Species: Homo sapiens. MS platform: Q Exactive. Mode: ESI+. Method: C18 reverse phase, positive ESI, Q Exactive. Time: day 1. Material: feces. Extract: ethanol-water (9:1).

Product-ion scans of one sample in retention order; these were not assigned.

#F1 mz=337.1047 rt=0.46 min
337.1058   100
245.0334   1
217.0396   1
192.0387   1
177.0076   1
176.0666   1
149.0124   2
132.1020   9
130.0866   1
86.0966   5

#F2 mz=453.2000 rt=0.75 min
453.1961   94
333.1525   10
206.0293   7
172.9477   6
140.0683   100

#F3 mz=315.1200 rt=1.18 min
150.0634   10
149.0600   100
105.0337   15

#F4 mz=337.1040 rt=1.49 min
337.1043   100
184.1700   15
84.0808   2
70.0654   1

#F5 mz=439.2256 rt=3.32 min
439.2303   100
163.0756   10
149.0601   15
133.1015   9
125.0965   8
109.1013   11
107.0857   11
99.0442   9
95.0858   11
81.0703   12

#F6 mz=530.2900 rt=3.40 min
530.2933   85
133.1014   79
125.0964   88
109.1013   75
107.0858   100
99.0442   81
95.0858   84
93.0700   91
81.0702   84
81.0339   96

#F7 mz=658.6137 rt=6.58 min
658.6092   100
384.7249   6
375.2534   7
333.1682   8
317.1729   9
309.2792   10
89.0598   10
73.0286   8
59.0497   19
57.0342   8

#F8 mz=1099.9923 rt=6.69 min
577.4996   22
576.4971   70
547.4892   29
546.4861   100

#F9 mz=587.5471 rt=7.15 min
587.5488   100
586.5173   28

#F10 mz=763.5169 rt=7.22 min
102.0745   3
101.0711   100
60.0449   10
59.0609   36

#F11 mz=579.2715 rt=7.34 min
296.2943   2
279.2877   6
278.2841   25
266.2843   2
262.2535   3
164.9207   100
142.9387   20

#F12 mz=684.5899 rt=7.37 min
684.5914   100
500.5617   6
357.3236   6
214.2052   7
200.1627   6
101.0709   7
87.0441   7
60.0448   6
59.0497   12

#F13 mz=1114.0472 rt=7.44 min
575.5210   30
574.5175   100
563.5215   19
562.5175   63
